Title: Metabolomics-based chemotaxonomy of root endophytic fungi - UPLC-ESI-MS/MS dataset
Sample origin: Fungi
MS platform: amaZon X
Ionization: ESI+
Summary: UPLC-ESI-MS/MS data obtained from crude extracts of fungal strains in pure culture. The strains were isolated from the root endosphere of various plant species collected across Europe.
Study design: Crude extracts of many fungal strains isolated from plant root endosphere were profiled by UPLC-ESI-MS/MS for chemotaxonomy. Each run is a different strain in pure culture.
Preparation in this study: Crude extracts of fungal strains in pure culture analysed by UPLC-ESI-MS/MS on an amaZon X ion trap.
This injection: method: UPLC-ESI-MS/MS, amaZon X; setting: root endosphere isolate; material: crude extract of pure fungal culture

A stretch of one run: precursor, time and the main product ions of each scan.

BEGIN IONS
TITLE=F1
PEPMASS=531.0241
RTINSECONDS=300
259.094 13
260.090 19
319.138 13
443.178 30
461.204 49
473.223 22
495.239 17
511.206 16
513.204 100
514.210 39
END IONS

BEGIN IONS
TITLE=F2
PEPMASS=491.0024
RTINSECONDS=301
237.142 13
429.310 23
453.209 73
454.212 17
455.236 50
456.243 19
471.215 47
472.199 20
473.245 100
474.201 29
END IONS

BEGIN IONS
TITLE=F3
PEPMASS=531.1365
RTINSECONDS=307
403.182 55
461.175 21
473.229 33
484.175 16
493.255 16
495.229 20
511.165 60
512.205 25
513.177 100
514.213 41
END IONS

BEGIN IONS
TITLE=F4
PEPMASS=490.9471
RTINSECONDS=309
277.126 23
345.200 27
435.248 25
453.211 50
454.182 21
455.216 23
471.188 100
472.220 36
473.215 66
474.204 34
END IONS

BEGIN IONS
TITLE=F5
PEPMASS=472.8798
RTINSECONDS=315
387.274 18
397.172 41
405.233 17
417.206 40
419.208 29
435.207 61
437.223 56
453.202 85
454.246 39
455.225 100
END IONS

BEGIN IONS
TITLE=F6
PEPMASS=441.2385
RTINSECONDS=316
179.182 65
267.152 26
285.194 27
345.156 17
403.226 14
405.265 28
421.231 84
422.226 41
423.209 100
424.239 19
END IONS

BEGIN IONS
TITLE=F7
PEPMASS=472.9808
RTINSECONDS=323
263.161 14
405.254 33
419.257 15
435.213 42
437.230 35
438.238 14
453.240 100
454.216 35
455.224 73
456.231 18
END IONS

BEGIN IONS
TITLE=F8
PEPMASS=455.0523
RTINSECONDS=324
325.148 8
337.210 9
417.182 35
418.207 8
419.259 35
420.256 13
435.211 100
436.215 27
437.234 95
438.189 21
END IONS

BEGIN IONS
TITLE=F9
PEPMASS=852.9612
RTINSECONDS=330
398.319 32
399.403 12
706.414 99
707.406 100
708.387 48
850.615 6
END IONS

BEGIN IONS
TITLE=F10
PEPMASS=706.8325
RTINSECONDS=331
366.257 6
380.365 6
398.337 73
399.303 37
400.375 6
560.353 100
561.311 24
561.506 3
562.299 12
671.024 6
END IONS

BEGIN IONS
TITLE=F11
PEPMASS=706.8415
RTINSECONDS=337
380.370 5
398.258 51
398.470 8
399.336 56
400.386 9
495.741 8
560.348 100
561.303 54
562.341 10
563.307 5
END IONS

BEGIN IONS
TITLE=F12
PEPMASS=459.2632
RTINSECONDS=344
293.203 2
331.232 100
332.222 25
333.237 3
413.258 12
414.298 5
423.267 3
431.291 3
441.254 8
442.277 2
END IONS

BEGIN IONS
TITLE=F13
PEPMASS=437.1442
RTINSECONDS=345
377.194 12
389.187 18
391.256 12
399.188 12
401.249 26
407.296 15
417.214 100
418.245 33
419.245 92
420.285 13
END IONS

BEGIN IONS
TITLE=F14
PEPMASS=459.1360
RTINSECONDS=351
265.135 27
331.212 90
403.254 31
421.225 52
422.235 24
423.266 36
439.222 100
440.219 44
441.223 68
442.238 23
END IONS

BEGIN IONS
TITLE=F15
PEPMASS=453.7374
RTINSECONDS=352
243.183 10
261.186 12
377.234 13
389.244 14
399.214 11
417.212 29
419.195 30
435.222 100
436.197 24
437.230 74
END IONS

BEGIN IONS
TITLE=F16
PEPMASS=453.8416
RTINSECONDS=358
219.100 11
233.185 12
243.169 11
261.178 100
407.244 13
417.198 23
419.254 21
435.212 82
436.214 25
437.236 95
END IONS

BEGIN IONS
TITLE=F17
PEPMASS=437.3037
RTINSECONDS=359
159.166 8
171.098 8
219.100 36
243.202 20
261.164 12
301.151 17
401.210 13
417.234 14
419.221 100
420.237 27
END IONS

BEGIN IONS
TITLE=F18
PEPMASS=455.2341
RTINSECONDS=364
233.253 27
261.205 95
262.199 16
417.259 20
419.243 58
420.218 19
435.195 100
436.195 20
437.216 86
438.239 30
END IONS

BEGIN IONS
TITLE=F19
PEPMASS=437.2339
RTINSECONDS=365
203.093 9
219.057 13
243.172 15
259.153 10
389.164 10
401.217 14
417.247 61
418.194 46
419.217 100
420.172 17
END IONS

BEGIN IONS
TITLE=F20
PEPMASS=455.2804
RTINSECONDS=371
261.179 18
389.263 9
407.238 13
417.217 24
419.251 22
435.210 100
436.209 31
437.205 44
438.217 15
439.226 8
END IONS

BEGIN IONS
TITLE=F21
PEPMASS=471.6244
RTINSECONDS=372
265.165 14
277.224 11
379.176 12
385.184 11
435.234 42
437.242 33
452.222 20
453.213 100
454.209 31
455.229 53
END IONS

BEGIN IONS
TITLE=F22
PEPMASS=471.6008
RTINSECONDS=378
259.189 7
377.227 7
395.173 16
417.218 34
418.222 12
435.224 100
436.232 32
437.211 10
453.195 17
455.208 20
END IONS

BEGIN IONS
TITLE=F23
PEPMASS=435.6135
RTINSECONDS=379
203.088 89
213.138 20
231.135 21
259.195 14
389.202 15
399.146 15
407.236 16
417.236 100
418.225 27
419.213 26
END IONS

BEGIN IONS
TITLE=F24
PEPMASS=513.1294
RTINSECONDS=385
403.131 83
411.225 76
413.202 30
423.264 57
443.133 81
444.132 25
465.206 52
483.215 88
495.160 100
496.215 26
END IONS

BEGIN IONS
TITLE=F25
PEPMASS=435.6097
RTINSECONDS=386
203.116 15
235.117 12
279.113 13
391.145 14
399.271 25
401.253 12
407.253 13
417.227 100
418.185 15
419.208 43
END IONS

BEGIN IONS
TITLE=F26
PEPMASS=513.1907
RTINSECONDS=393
317.110 19
318.121 4
329.161 6
387.198 100
388.194 21
403.194 9
443.159 12
455.208 11
493.209 4
495.229 17
END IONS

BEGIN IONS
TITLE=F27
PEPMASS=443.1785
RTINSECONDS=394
137.135 100
181.194 70
267.132 35
293.227 28
353.198 28
405.211 61
407.318 61
423.278 97
424.243 38
425.289 55
END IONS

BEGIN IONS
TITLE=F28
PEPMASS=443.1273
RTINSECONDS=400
137.146 35
181.130 27
227.104 13
267.185 15
283.157 18
405.222 33
407.281 26
423.245 100
424.237 26
425.245 67
END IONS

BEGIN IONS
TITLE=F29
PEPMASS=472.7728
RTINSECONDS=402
407.297 10
417.255 30
419.223 13
435.205 42
436.218 13
437.219 31
453.199 100
454.225 31
455.220 84
456.249 16
END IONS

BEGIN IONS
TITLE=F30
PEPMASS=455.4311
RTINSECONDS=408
261.179 14
369.226 9
393.236 10
395.285 12
419.310 32
420.339 14
436.243 11
437.270 100
438.258 35
439.317 11
END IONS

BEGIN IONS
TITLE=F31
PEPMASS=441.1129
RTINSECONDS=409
281.171 14
371.166 18
393.230 12
403.230 19
405.229 19
409.216 11
421.220 100
422.257 25
423.225 88
424.266 17
END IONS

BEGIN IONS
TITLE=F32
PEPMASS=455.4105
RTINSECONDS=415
367.152 13
391.206 11
401.256 19
409.258 12
419.223 41
421.303 15
436.182 26
437.197 100
438.223 30
439.259 34
END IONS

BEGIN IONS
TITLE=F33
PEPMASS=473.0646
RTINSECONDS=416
417.252 11
419.196 14
425.283 12
435.216 31
437.239 30
438.250 19
453.248 89
454.255 33
455.243 100
456.237 25
END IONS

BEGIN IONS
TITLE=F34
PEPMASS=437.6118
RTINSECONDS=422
173.207 10
231.189 29
245.118 9
391.186 8
401.213 9
407.172 10
418.231 8
419.229 100
420.227 30
421.237 19
END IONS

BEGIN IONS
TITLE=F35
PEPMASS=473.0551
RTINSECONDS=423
247.139 20
345.159 27
417.217 36
435.227 71
436.216 23
437.223 53
453.231 100
454.244 28
455.232 99
456.232 26
END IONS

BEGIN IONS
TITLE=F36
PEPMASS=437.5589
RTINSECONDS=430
231.152 11
243.143 16
377.224 10
390.193 11
391.240 9
401.233 21
418.220 42
419.214 100
420.245 31
421.291 14
END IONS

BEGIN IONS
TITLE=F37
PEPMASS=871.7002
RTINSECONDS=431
730.450 19
740.431 21
825.485 58
826.516 33
827.476 15
843.480 100
844.451 53
845.485 19
853.461 52
854.491 33
END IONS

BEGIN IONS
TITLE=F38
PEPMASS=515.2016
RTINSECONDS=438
259.045 12
260.095 42
261.087 9
357.111 8
479.200 19
480.248 10
495.257 15
497.221 100
498.196 28
499.195 7
END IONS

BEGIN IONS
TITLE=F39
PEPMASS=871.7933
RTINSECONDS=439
712.415 16
730.447 22
740.428 20
825.535 69
826.485 32
843.491 100
844.473 64
845.466 16
853.468 56
854.456 34
END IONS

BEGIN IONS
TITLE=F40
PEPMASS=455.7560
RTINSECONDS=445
337.191 16
363.182 16
381.231 18
401.250 17
419.232 28
421.258 61
436.245 17
437.243 100
438.232 32
439.251 86
END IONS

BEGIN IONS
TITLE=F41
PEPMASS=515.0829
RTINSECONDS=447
260.095 8
455.173 7
477.239 12
478.251 8
479.212 9
483.251 8
495.269 100
496.267 55
497.246 43
498.203 15
END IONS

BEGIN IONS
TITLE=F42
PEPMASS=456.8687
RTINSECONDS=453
369.198 16
391.256 11
401.178 12
409.246 23
419.251 33
421.239 35
437.247 100
438.248 36
439.252 95
440.252 26
END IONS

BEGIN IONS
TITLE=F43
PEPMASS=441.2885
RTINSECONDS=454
227.141 8
265.135 7
281.131 11
283.126 12
387.301 11
405.269 32
421.214 31
422.263 27
423.250 100
424.233 26
END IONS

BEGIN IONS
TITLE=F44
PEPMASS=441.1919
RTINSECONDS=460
265.148 19
375.272 15
393.253 93
394.258 27
403.259 21
405.240 28
421.247 100
422.237 21
423.238 99
424.264 24
END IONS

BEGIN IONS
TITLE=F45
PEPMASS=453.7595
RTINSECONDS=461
341.202 9
389.201 8
407.201 8
417.210 29
418.265 8
419.256 19
434.243 11
435.216 100
436.213 26
437.249 66
END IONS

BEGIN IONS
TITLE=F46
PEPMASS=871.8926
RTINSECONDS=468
712.400 15
730.458 15
740.385 26
825.488 69
826.499 43
843.481 100
844.484 62
845.487 21
853.486 68
854.445 40
END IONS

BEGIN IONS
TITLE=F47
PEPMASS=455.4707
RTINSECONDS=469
295.194 15
349.242 19
379.222 18
391.272 16
419.258 50
435.244 20
436.241 28
437.244 100
438.269 27
439.274 28
END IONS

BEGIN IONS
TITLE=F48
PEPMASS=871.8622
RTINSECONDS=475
712.387 13
730.432 21
740.433 28
825.504 58
826.499 49
843.516 100
844.481 61
845.481 16
853.438 71
854.449 37
END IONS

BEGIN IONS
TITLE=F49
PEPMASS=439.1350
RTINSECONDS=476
261.115 13
265.170 13
267.151 61
293.093 22
393.242 17
403.214 51
419.242 49
420.234 18
421.267 100
422.192 31
END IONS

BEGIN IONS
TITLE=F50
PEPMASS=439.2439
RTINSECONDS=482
191.172 5
243.118 6
261.192 24
262.139 5
403.224 20
404.268 8
419.274 13
420.209 6
421.247 100
422.265 27
END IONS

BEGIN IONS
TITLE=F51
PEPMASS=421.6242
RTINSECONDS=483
173.107 8
187.075 9
243.147 7
333.146 11
351.152 14
375.279 10
377.259 7
403.225 100
404.217 19
405.309 12
END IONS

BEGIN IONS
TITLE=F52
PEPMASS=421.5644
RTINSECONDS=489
187.152 14
189.102 21
203.100 15
245.184 14
259.202 22
293.144 16
333.135 25
351.173 28
403.204 100
404.276 24
END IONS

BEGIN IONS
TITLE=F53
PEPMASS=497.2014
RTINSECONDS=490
303.149 28
392.276 8
452.259 6
454.227 6
467.253 7
477.229 16
478.240 33
479.229 100
480.251 38
481.208 14
END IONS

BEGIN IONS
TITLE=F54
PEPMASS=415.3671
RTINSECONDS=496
119.116 100
120.128 7
127.072 8
133.083 16
247.008 10
277.052 12
279.137 10
295.070 33
296.068 5
397.152 19
END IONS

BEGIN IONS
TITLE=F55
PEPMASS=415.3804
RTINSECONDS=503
119.123 100
120.141 13
133.105 19
247.048 8
258.969 4
277.014 14
279.092 6
295.078 30
296.031 5
397.208 17
END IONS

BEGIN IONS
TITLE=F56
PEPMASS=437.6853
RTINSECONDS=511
179.197 8
207.154 21
219.143 8
229.151 14
271.173 39
272.151 8
391.258 16
401.233 11
419.253 100
420.229 33
END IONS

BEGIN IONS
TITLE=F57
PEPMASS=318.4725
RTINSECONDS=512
252.154 1
253.220 2
255.108 2
264.250 4
265.222 10
270.299 7
282.273 57
283.297 13
300.249 100
301.277 17
END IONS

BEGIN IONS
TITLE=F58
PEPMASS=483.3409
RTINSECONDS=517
163.137 34
305.106 73
306.106 19
333.154 52
395.179 26
403.265 100
404.224 32
413.132 53
464.264 21
465.288 47
END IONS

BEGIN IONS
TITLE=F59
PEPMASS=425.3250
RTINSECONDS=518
221.137 29
235.115 30
265.140 60
267.083 39
281.163 28
283.163 70
389.317 39
406.277 40
407.256 100
408.290 29
END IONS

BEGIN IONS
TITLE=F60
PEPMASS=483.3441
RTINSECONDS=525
305.061 40
333.128 30
403.284 45
409.279 26
410.198 24
413.154 38
464.273 78
465.240 100
466.233 46
467.200 51
END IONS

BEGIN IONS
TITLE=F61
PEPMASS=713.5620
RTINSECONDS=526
465.298 57
466.299 13
467.267 58
468.267 15
481.270 100
482.269 38
483.261 92
484.273 25
609.250 14
611.310 12
END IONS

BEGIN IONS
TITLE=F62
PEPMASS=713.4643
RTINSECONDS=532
451.296 8
465.280 31
466.314 10
467.291 39
479.293 10
481.278 100
482.253 40
483.236 74
484.244 15
609.296 13
END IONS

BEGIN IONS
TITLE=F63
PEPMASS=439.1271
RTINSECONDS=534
267.204 20
303.151 18
349.145 22
367.222 17
393.259 18
403.221 23
419.241 100
420.266 45
421.239 86
422.232 16
END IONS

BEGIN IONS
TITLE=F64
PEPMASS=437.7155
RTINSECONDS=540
219.099 22
303.147 56
351.149 16
393.212 20
401.261 18
403.228 16
418.266 27
419.220 100
420.243 81
421.293 55
END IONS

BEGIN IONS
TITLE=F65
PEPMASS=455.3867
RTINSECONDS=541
277.094 19
367.210 10
385.162 38
419.227 21
420.212 10
435.269 19
436.258 15
437.237 100
438.242 40
439.236 12
END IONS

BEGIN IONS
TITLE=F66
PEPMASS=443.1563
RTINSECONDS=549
269.179 10
285.171 11
377.267 9
395.283 11
405.273 13
407.276 21
423.249 100
424.270 44
425.267 78
426.270 23
END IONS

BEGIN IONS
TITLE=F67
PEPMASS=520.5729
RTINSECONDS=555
184.050 100
185.017 5
394.334 1
397.084 2
417.085 2
478.222 2
502.305 80
503.295 24
504.312 2
504.499 2
END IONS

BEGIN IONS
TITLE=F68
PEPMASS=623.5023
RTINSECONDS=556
369.137 47
423.179 100
424.164 21
477.208 66
495.216 74
496.225 24
551.170 76
552.216 33
569.165 94
570.154 21
END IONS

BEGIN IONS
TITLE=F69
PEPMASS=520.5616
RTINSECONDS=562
184.079 26
502.335 100
503.297 30
504.345 4
END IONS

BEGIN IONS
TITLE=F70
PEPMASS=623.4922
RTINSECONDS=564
423.176 88
477.270 100
480.327 84
495.193 81
551.153 81
569.136 75
604.259 96
605.181 62
606.303 48
607.269 63
END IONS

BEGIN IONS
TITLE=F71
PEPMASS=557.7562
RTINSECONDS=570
401.419 11
415.335 12
423.384 12
437.349 11
487.355 11
503.407 23
521.416 85
522.404 35
539.405 100
540.391 40
END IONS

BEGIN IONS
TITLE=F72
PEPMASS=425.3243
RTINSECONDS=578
184.155 54
267.126 23
283.154 10
366.113 12
389.306 11
393.203 16
405.285 11
406.280 100
407.288 82
408.238 20
END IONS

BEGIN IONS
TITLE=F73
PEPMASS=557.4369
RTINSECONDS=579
443.177 23
453.332 20
511.142 33
512.330 24
514.348 22
537.227 20
538.345 79
539.240 100
540.308 84
541.198 35
END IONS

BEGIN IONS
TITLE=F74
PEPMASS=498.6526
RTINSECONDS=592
144.143 1
236.133 11
480.354 100
481.324 34
482.354 6
END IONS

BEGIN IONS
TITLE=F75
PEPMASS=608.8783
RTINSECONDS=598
236.153 1
478.375 22
479.350 10
480.373 20
496.354 81
497.348 26
498.328 100
589.218 1
590.252 2
591.270 3
END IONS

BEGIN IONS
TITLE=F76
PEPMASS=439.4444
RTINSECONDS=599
145.130 50
163.173 29
215.174 27
261.095 100
262.100 13
273.123 12
369.117 46
380.310 31
420.276 16
421.234 45
END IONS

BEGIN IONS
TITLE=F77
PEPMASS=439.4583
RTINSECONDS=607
243.060 10
297.158 13
351.143 10
380.351 10
395.303 11
403.234 15
420.223 16
421.260 100
422.251 33
423.294 24
END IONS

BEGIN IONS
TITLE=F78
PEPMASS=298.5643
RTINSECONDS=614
162.209 73
195.085 41
222.958 14
239.053 53
241.114 19
253.085 15
265.116 16
268.272 60
269.178 15
281.241 100
END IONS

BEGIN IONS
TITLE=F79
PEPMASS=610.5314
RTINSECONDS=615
236.184 2
480.398 24
481.331 9
482.315 2
498.370 100
499.342 31
500.372 4
END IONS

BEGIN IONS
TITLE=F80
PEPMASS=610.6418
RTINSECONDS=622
236.226 1
480.362 24
481.337 9
482.376 3
498.363 100
499.329 36
500.292 4
END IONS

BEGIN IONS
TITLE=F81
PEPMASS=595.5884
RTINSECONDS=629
243.101 29
271.112 19
287.147 16
331.167 41
347.118 18
375.186 14
469.172 58
470.242 27
509.226 100
510.158 26
END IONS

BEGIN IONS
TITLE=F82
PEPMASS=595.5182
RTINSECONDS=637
331.158 27
469.156 100
470.219 24
483.193 17
509.164 25
510.287 26
576.284 45
577.288 47
578.412 41
579.206 16
END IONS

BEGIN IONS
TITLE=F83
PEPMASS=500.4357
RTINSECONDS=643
236.149 8
368.216 3
370.339 5
469.293 4
480.405 15
481.352 15
482.354 100
483.341 33
484.341 7
485.218 5
END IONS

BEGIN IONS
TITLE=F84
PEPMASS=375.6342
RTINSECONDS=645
223.131 10
225.133 23
235.052 12
249.146 100
250.134 33
251.153 36
263.145 12
291.129 12
305.230 13
357.279 11
END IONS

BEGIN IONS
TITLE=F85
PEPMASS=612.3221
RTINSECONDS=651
236.153 3
480.392 2
481.446 2
482.379 45
483.405 17
498.402 11
499.433 7
500.361 100
501.331 27
594.382 2
END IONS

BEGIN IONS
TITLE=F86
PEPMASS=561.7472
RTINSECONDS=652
213.061 18
403.219 19
451.242 63
503.218 22
516.256 16
529.356 19
542.361 26
543.279 97
544.309 100
545.323 44
END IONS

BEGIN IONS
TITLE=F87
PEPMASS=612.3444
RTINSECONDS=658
480.413 8
481.391 3
482.382 32
483.414 11
498.421 48
499.422 19
500.369 100
501.366 30
594.272 2
595.231 2
END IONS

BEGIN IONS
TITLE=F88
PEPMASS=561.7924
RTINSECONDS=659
213.068 23
451.288 51
528.263 20
538.981 18
539.751 20
541.745 40
542.380 47
543.294 100
544.309 65
545.218 32
END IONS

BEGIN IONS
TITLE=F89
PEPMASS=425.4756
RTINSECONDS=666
265.182 13
267.233 14
283.174 14
301.216 11
355.201 11
389.260 13
390.216 9
406.221 14
407.248 100
408.269 30
END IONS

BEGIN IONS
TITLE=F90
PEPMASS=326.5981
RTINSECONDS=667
145.178 1
159.178 1
180.053 2
184.202 6
186.241 100
213.209 1
231.272 1
280.272 2
293.231 4
307.257 1
END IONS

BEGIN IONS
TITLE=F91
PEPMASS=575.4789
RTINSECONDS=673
393.204 6
394.232 2
411.302 2
455.346 100
456.337 33
457.368 9
471.353 5
472.284 2
495.314 26
496.297 7
END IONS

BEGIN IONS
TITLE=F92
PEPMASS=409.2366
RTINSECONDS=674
213.094 38
267.171 100
268.203 25
309.200 62
321.192 57
334.163 46
335.127 29
378.191 27
389.292 40
391.288 76
END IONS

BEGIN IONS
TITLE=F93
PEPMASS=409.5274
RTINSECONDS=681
211.134 25
267.161 44
268.169 39
269.175 14
334.106 23
373.327 21
381.276 31
391.267 100
392.256 20
393.198 13
END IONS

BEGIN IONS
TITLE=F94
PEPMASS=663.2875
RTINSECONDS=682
336.161 20
337.135 8
449.236 9
450.195 5
543.362 100
544.349 38
545.343 5
549.259 34
550.247 17
551.223 5
END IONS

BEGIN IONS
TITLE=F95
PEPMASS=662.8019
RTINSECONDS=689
218.111 6
334.094 8
336.140 53
337.147 12
449.219 29
450.236 7
543.330 14
549.230 100
550.241 22
551.212 11
END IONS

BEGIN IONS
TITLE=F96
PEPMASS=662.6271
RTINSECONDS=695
267.210 100
268.169 26
336.178 47
543.424 25
549.245 61
643.339 35
645.333 24
657.351 47
657.874 29
658.353 23
END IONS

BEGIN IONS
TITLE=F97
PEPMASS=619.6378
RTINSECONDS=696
226.132 45
377.243 15
575.343 15
599.301 18
600.334 22
601.263 100
602.347 84
603.332 49
614.311 23
615.315 18
END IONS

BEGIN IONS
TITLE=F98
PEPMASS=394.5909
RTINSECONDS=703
144.095 35
260.223 29
276.275 42
318.289 100
334.283 71
336.250 75
358.312 54
360.331 81
376.285 62
377.272 28
END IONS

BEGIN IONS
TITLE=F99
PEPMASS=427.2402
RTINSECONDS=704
267.130 5
283.131 6
299.197 5
365.231 13
366.265 5
391.311 5
407.276 23
408.308 10
409.275 100
410.282 13
END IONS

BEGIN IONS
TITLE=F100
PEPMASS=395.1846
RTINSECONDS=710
251.181 25
269.202 31
293.186 45
307.238 19
311.204 100
312.221 26
325.235 13
375.274 18
377.313 100
378.276 25
END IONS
